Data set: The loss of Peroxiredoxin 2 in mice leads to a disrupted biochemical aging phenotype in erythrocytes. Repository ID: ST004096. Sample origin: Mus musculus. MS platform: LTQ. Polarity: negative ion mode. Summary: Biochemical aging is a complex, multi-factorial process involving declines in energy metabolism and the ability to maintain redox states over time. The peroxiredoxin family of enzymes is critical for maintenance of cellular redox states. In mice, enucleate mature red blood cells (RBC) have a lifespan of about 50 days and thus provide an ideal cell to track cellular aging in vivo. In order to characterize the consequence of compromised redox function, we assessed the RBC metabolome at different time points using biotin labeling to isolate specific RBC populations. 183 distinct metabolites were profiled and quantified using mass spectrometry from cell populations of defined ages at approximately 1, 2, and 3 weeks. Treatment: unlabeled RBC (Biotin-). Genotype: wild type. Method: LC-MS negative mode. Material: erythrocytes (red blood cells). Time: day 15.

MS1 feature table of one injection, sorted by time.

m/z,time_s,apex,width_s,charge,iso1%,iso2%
457.4,348,3.9e3,4,-,-,-
369.5,348,3.7e3,4,-,-,-
180.1,349,1.3e4,4,-,-,-
383.5,349,8.9e3,2,-,-,-
750.6,349,6.9e3,4,-,-,-
401.5,349,6.5e3,2,-,-,-
235.2,349,6.3e3,14,-,-,-
905.9,349,5.6e3,6,-,-,-
292.4,349,4.9e3,8,-,-,-
702.3,349,3.1e3,4,-,-,-
604.1,349,1.5e4,2,1,53,-
888.7,349,1.0e4,1,-,-,-
696.9,349,8.9e3,2,-,-,-
628.4,349,6.3e3,5,-,-,-
739.4,349,5.5e3,3,-,-,-
374.6,349,5.3e3,3,-,-,-
389.3,349,4.7e3,6,-,-,-
793.5,349,1.2e4,5,-,-,-
233.2,349,1.1e4,4,-,-,-
845.4,349,1.1e4,4,-,-,-
392.9,349,9.7e3,2,-,-,-
464.6,349,8.7e3,6,-,-,-
519.6,349,6.8e3,16,-,-,-
817.5,349,6.6e3,11,-,-,-
429.4,349,4.4e3,3,-,-,-
831.0,350,1.2e4,4,-,-,-
805.9,350,1.1e4,11,-,-,-
881.6,350,1.0e4,3,-,-,-
621.6,350,1.0e4,2,1,64,-
747.4,350,9.9e3,5,-,-,-
691.2,350,8.4e3,4,-,-,-
261.1,350,5.9e3,5,-,-,-
863.7,350,5.6e3,4,-,-,-
496.5,350,5.2e3,3,-,-,-
427.4,350,4.4e3,2,-,-,-
619.5,350,3.5e3,2,-,-,-
361.3,350,3.5e3,7,-,-,-
814.9,350,3.4e3,4,-,-,-
400.5,350,1.2e4,2,-,-,-
354.6,350,1.1e4,4,-,-,-
716.5,350,9.4e3,4,-,-,-
855.7,350,8.0e3,3,-,-,-
796.1,350,7.6e3,2,-,-,-
710.5,350,7.0e3,6,-,-,-
690.8,350,6.5e3,6,-,-,-
382.4,350,6.0e3,6,-,-,-
456.4,350,4.8e3,9,-,-,-
812.5,350,4.5e3,3,-,-,-
432.4,350,3.6e3,6,-,-,-
858.1,351,1.3e4,6,1,86,-
398.7,351,8.6e3,4,-,-,-
418.4,351,8.4e3,17,-,-,-
431.3,351,7.1e3,6,-,-,-
428.6,351,4.2e3,7,-,-,-
489.3,351,3.9e3,2,-,-,-
569.3,351,3.1e3,2,-,-,-
615.6,351,2.8e3,2,-,-,-
792.6,351,1.1e4,6,-,-,-
779.3,351,1.0e4,15,-,-,-
885.2,351,9.7e3,8,-,-,-
176.2,351,9.1e3,7,-,-,-
464.2,351,7.7e3,10,-,-,-
413.4,351,7.3e3,10,-,-,-
442.6,351,7.2e3,9,-,-,-
441.6,351,5.6e3,4,-,-,-
427.9,351,4.2e3,4,-,-,-
651.7,351,4.1e3,5,-,-,-
168.2,351,9.8e3,26,-,-,-
348.4,351,8.5e3,7,-,-,-
420.3,351,8.4e3,3,-,-,-
408.4,351,5.7e3,5,-,-,-
369.2,351,5.1e3,2,-,-,-
274.2,351,4.4e3,6,-,-,-
768.5,351,4.3e3,6,-,-,-
504.5,351,4.0e3,10,-,-,-
470.9,351,2.9e3,4,-,-,-
270.4,352,1.3e4,19,-,-,-
872.1,352,1.1e4,6,-,-,-
267.3,352,9.7e3,13,-,-,-
206.2,352,8.3e3,7,-,-,-
338.5,352,7.8e3,7,-,-,-
723.5,352,6.7e3,3,-,-,-
451.5,352,5.5e3,6,-,-,-
677.7,352,5.2e3,2,-,-,-
321.5,352,5.1e3,10,-,-,-
474.3,352,4.6e3,3,-,-,-
816.3,352,4.4e3,7,-,-,-
850.1,352,4.3e3,3,-,-,-
902.1,352,2.5e3,3,-,-,-
774.8,352,1.5e4,9,1,69,-
212.2,352,1.4e4,7,-,-,-
887.1,352,1.2e4,9,-,-,-
858.8,352,1.1e4,2,-,-,-
399.4,352,1.0e4,4,-,-,-
419.9,352,1.0e4,3,-,-,-
872.6,352,8.9e3,8,-,-,-
126.2,352,7.5e3,15,-,-,-
415.3,352,6.9e3,4,-,-,-
665.7,352,6.4e3,22,-,-,-
596.4,352,6.4e3,6,-,-,-
765.2,352,5.6e3,2,-,-,-
803.5,352,5.5e3,6,-,-,-
497.4,352,5.1e3,5,-,-,-
240.2,352,4.7e3,5,-,-,-
611.0,352,4.6e3,2,-,-,-
623.5,352,4.1e3,4,-,-,-
553.6,352,4.0e3,3,-,-,-
534.9,352,3.4e3,4,-,-,-
852.5,352,3.4e3,7,-,-,-
692.5,353,1.1e4,9,-,-,-
564.7,353,7.5e3,2,1,56,-
619.8,353,7.5e3,3,-,-,-
386.8,353,7.4e3,4,-,-,-
302.6,353,5.5e3,3,-,-,-
375.4,353,5.4e3,4,-,-,-
394.3,353,4.2e3,6,-,-,-
577.9,353,3.5e3,4,-,-,-
392.4,353,1.3e4,3,-,-,-
870.2,353,7.4e3,6,-,-,-
889.5,353,6.5e3,8,-,-,-
732.6,353,6.0e3,16,-,-,-
452.7,353,4.1e3,9,-,-,-
574.6,353,3.0e3,2,-,-,-
423.4,353,9.2e3,5,-,-,-
379.3,353,8.4e3,3,-,-,-
849.2,353,7.1e3,2,-,-,-
387.3,353,6.9e3,5,-,-,-
412.4,353,6.1e3,5,-,-,-
819.3,353,5.5e3,6,-,-,-
812.5,353,4.4e3,2,-,-,-
653.7,353,2.2e3,4,-,-,-
887.6,354,1.5e4,9,-,-,-
863.2,354,1.0e4,4,-,-,-
286.5,354,7.0e3,3,-,-,-
416.2,354,5.6e3,8,-,-,-
542.6,354,5.3e3,3,-,-,-
427.6,354,5.3e3,4,-,-,-
630.6,354,4.9e3,8,-,-,-
342.5,354,4.5e3,6,-,-,-
482.3,354,4.3e3,3,-,-,-
682.7,354,3.8e3,4,-,-,-
920.4,354,3.3e3,3,-,-,-
537.6,354,1.5e4,7,-,-,-
820.4,354,1.3e4,4,-,-,-
356.9,354,1.2e4,4,-,-,-
300.4,354,1.1e4,4,-,-,-
439.4,354,6.1e3,10,-,-,-
386.3,354,5.8e3,5,-,-,-
324.6,354,5.0e3,6,-,-,-
571.1,354,4.8e3,2,-,-,-
370.2,354,4.6e3,4,-,-,-
751.7,354,4.1e3,3,-,-,-
680.0,354,3.5e3,4,-,-,-
773.7,355,1.5e4,12,-,-,-
569.8,355,1.3e4,3,-,-,-
556.0,355,1.3e4,4,-,-,-
524.8,355,1.2e4,2,-,-,-
561.6,355,1.1e4,18,-,-,-
356.6,355,1.1e4,15,-,-,-
828.4,355,8.7e3,6,1,76,-
557.0,355,8.1e3,1,-,-,-
877.3,355,7.5e3,2,-,-,-
464.7,355,7.3e3,3,-,-,-
258.4,355,5.7e3,4,-,-,-
441.1,355,5.6e3,4,-,-,-
376.3,355,4.6e3,8,-,-,-
304.4,355,4.0e3,14,-,-,-
308.3,355,3.9e3,4,-,-,-
687.3,355,3.0e3,4,-,-,-
341.3,355,6.1e3,4,-,-,-
678.3,355,5.4e3,6,-,-,-
848.3,355,1.5e4,5,-,-,-
749.5,355,1.1e4,8,-,-,-
570.1,355,9.8e3,3,-,-,-
830.4,355,9.0e3,3,-,-,-
462.5,355,8.7e3,2,-,-,-
722.6,355,7.5e3,9,-,-,-
429.0,355,5.3e3,5,-,-,-
411.5,355,4.9e3,11,-,-,-
850.4,355,4.8e3,4,-,-,-
414.7,355,4.5e3,3,-,-,-
268.4,355,4.0e3,6,-,-,-
449.4,355,3.6e3,3,-,-,-
674.7,355,3.3e3,4,-,-,-
457.3,355,3.1e3,12,-,-,-
554.8,355,2.8e3,2,-,-,-
664.8,356,1.3e4,2,-,-,-
343.3,356,1.2e4,2,-,-,-
136.2,356,1.2e4,38,-,-,-
505.8,356,1.2e4,11,-,-,-
249.2,356,1.0e4,4,-,-,-
419.5,356,1.0e4,9,-,-,-
326.5,356,9.2e3,26,-,-,-
780.2,356,8.4e3,5,-,-,-
262.3,356,7.1e3,11,-,-,-
633.8,356,6.2e3,4,-,-,-
880.1,356,5.5e3,2,-,-,-
733.5,356,5.1e3,11,-,-,-
907.5,356,5.0e3,4,-,-,-
688.9,356,4.8e3,3,-,-,-
433.5,356,4.0e3,6,-,-,-
839.3,356,3.6e3,3,-,-,-
443.8,356,6.8e3,2,-,-,-
391.4,356,6.4e3,1,-,-,-
690.6,356,5.7e3,9,-,-,-
294.3,356,4.9e3,7,-,-,-
520.6,356,4.9e3,3,-,-,-
306.4,356,4.8e3,7,-,-,-
336.5,356,4.7e3,4,-,-,-
701.6,356,4.7e3,4,-,-,-
708.0,356,4.5e3,3,-,-,-
904.7,356,3.9e3,5,-,-,-
562.8,356,3.3e3,4,-,-,-
683.0,356,2.7e3,4,-,-,-
903.1,356,2.5e3,4,-,-,-
337.4,356,9.3e3,2,-,-,-
477.4,356,7.7e3,3,-,-,-
377.4,356,6.4e3,4,-,-,-
855.7,356,5.7e3,4,-,-,-
878.8,356,5.6e3,3,-,-,-
616.6,356,5.3e3,5,-,-,-
140.2,356,5.2e3,2,-,-,-
490.7,356,2.4e3,3,-,-,-
329.3,357,1.5e4,2,-,-,-
250.3,357,1.3e4,10,-,-,-
395.5,357,1.3e4,4,-,-,-
401.5,357,1.1e4,7,-,-,-
353.4,357,9.4e3,10,-,-,-
888.6,357,9.0e3,4,-,-,-
408.7,357,7.7e3,3,-,-,-
663.9,357,7.6e3,6,-,-,-
286.6,357,7.0e3,2,-,-,-
472.7,357,6.6e3,2,-,-,-
706.9,357,5.7e3,4,-,-,-
493.3,357,5.1e3,5,-,-,-
355.3,357,5.1e3,4,-,-,-
425.4,357,4.4e3,2,-,-,-
676.8,357,3.7e3,4,-,-,-
508.6,357,3.5e3,9,-,-,-
843.9,357,1.1e4,5,-,-,-
466.6,357,6.6e3,4,-,-,-
677.7,357,6.2e3,3,-,-,-
438.4,357,5.8e3,3,-,-,-
413.0,357,5.8e3,5,-,-,-
705.8,357,4.4e3,7,-,-,-
335.4,357,4.3e3,11,-,-,-
867.6,357,4.1e3,5,-,-,-
291.3,357,3.6e3,2,-,-,-
407.7,358,8.7e3,6,-,-,-
174.1,358,8.3e3,17,-,-,-
418.7,358,7.0e3,4,-,-,-
448.5,358,6.9e3,7,-,-,-
597.9,358,6.5e3,4,-,-,-
721.7,358,6.4e3,4,-,-,-
430.5,358,5.9e3,2,-,-,-
908.5,358,4.3e3,5,-,-,-
611.5,358,3.5e3,5,-,-,-
726.5,358,3.3e3,4,-,-,-
746.5,358,1.9e3,3,-,-,-
280.5,358,1.2e4,4,-,-,-
224.2,358,6.8e3,4,-,-,-
879.8,358,6.1e3,2,-,-,-
203.1,358,6.1e3,17,-,-,-
216.3,358,4.8e3,4,-,-,-
238.2,358,4.7e3,7,-,-,-
110.2,358,3.9e3,10,-,-,-
454.3,358,2.2e3,2,-,-,-
295.3,359,1.3e4,36,-,-,-
230.2,359,1.2e4,5,-,-,-
761.8,359,1.2e4,4,-,-,-
396.6,359,1.2e4,8,-,-,-
596.8,359,8.5e3,3,-,-,-
275.1,359,7.4e3,4,-,-,-
369.5,359,6.3e3,3,-,-,-
694.0,359,5.8e3,4,-,-,-
565.6,359,5.2e3,10,-,-,-
378.3,359,4.9e3,9,-,-,-
708.6,359,4.8e3,5,-,-,-
704.7,359,3.1e3,5,-,-,-
328.8,359,1.3e4,4,-,-,-
595.9,359,1.3e4,4,-,-,-
373.9,359,1.1e4,3,-,-,-
582.0,359,9.6e3,3,-,-,-
709.4,359,8.7e3,8,-,-,-
595.4,359,7.4e3,6,-,-,-
478.4,359,7.2e3,6,-,-,-
465.2,359,7.2e3,3,-,-,-
842.2,359,5.0e3,5,-,-,-
680.8,359,4.7e3,5,-,-,-
735.0,359,4.0e3,7,-,-,-
390.4,359,4.0e3,3,-,-,-
287.4,359,3.9e3,11,-,-,-
675.8,359,3.5e3,5,-,-,-
652.8,359,3.5e3,4,-,-,-
607.5,359,3.3e3,6,-,-,-
714.5,359,9.1e3,4,1,64,-
596.2,359,8.7e3,5,-,-,-
368.4,359,8.3e3,6,-,-,-
863.1,359,8.0e3,6,1,63,-
385.0,359,6.9e3,6,-,-,-
423.3,359,6.5e3,6,-,-,-
823.3,359,6.4e3,10,-,-,-
866.2,359,5.8e3,4,-,-,-
695.4,359,5.5e3,2,-,-,-
810.3,359,4.1e3,9,-,-,-
495.7,359,3.4e3,4,-,-,-
503.0,359,3.2e3,6,-,-,-
515.6,359,2.5e3,4,-,-,-
329.7,360,1.1e4,3,-,-,-
519.8,360,5.1e3,5,-,-,-
732.7,360,4.7e3,4,-,-,-
562.6,360,4.5e3,5,-,-,-
782.4,360,3.7e3,4,-,-,-
307.4,360,3.7e3,5,-,-,-
209.1,360,1.3e4,42,-,-,-
358.9,360,1.2e4,3,-,-,-
392.7,360,9.1e3,14,-,-,-
196.1,360,8.8e3,2,-,-,-
355.5,360,7.7e3,4,-,-,-
372.2,360,7.3e3,4,-,-,-
711.4,360,3.8e3,4,-,-,-
633.5,360,2.9e3,4,-,-,-
306.5,360,2.5e3,2,-,-,-
540.3,361,8.8e3,3,-,-,-
352.5,361,8.6e3,14,-,-,-
391.3,361,4.8e3,2,-,-,-
639.5,361,4.5e3,3,-,-,-
901.7,361,3.8e3,4,-,-,-
292.4,361,3.4e3,6,-,-,-
398.7,361,1.1e4,4,-,-,-
554.8,361,9.6e3,3,-,-,-
541.2,361,8.5e3,4,-,-,-
302.4,361,8.1e3,2,-,-,-
882.4,361,6.2e3,2,-,-,-
679.8,361,5.6e3,5,-,-,-
422.4,361,4.3e3,9,-,-,-
829.6,361,3.6e3,3,-,-,-
301.2,361,1.0e4,19,-,-,-
574.6,361,8.6e3,2,-,-,-
837.9,361,6.7e3,4,-,-,-
431.5,361,5.0e3,9,-,-,-
440.6,361,4.9e3,3,-,-,-
903.8,361,4.0e3,4,-,-,-
493.7,361,3.7e3,3,-,-,-
640.2,361,3.3e3,4,-,-,-
688.0,361,2.9e3,4,-,-,-
400.8,362,1.2e4,3,-,-,-
397.4,362,1.0e4,4,-,-,-
118.2,362,7.7e3,14,-,-,-
830.5,362,7.3e3,3,-,-,-
460.5,362,6.0e3,3,-,-,-
767.5,362,5.9e3,15,-,-,-
323.3,362,5.7e3,5,-,-,-
512.4,362,5.3e3,5,-,-,-
499.3,362,4.9e3,3,-,-,-
849.1,362,4.9e3,5,-,-,-
778.7,362,4.1e3,4,-,-,-
246.2,362,3.9e3,4,-,-,-
927.5,362,3.0e3,9,-,-,-
798.5,362,2.3e3,6,-,-,-
547.6,362,2.1e3,2,-,-,-
314.4,362,7.6e3,4,-,-,-
391.7,362,6.8e3,2,-,-,-
412.5,362,6.2e3,4,-,-,-
342.7,362,5.8e3,4,-,-,-
296.3,362,5.5e3,5,-,-,-
464.6,362,5.4e3,5,-,-,-
676.6,362,4.1e3,5,-,-,-
433.4,362,3.6e3,9,-,-,-
492.9,362,3.1e3,3,-,-,-
674.4,362,2.4e3,5,-,-,-
430.3,362,2.4e3,3,-,-,-
880.2,363,1.4e4,4,-,-,-
506.5,363,1.2e4,4,1,50,21
178.2,363,1.1e4,25,-,-,-
413.9,363,6.6e3,9,-,-,-
633.9,363,6.0e3,4,-,-,-
693.4,363,4.2e3,8,-,-,-
260.1,363,3.9e3,3,-,-,-
835.3,363,1.1e4,3,-,-,-
887.7,363,9.4e3,2,-,-,-
870.2,363,9.2e3,5,-,-,-
824.5,363,6.4e3,2,-,-,-
830.2,363,5.2e3,3,-,-,-
538.8,363,4.7e3,7,-,-,-
441.3,363,4.5e3,2,-,-,-
466.5,363,3.2e3,4,-,-,-
105.9,363,1.2e4,3,-,-,-
636.7,363,8.1e3,9,-,-,-
463.7,363,7.2e3,4,-,-,-
276.3,363,7.1e3,3,-,-,-
822.5,363,7.1e3,3,-,-,-
427.3,363,5.2e3,11,-,-,-
321.6,363,5.0e3,6,-,-,-
796.5,363,4.9e3,3,-,-,-
520.8,363,4.5e3,3,-,-,-
182.2,364,1.4e4,39,-,-,-
141.2,364,9.5e3,10,-,-,-
793.7,364,6.7e3,6,-,-,-
156.2,364,6.0e3,7,-,-,-
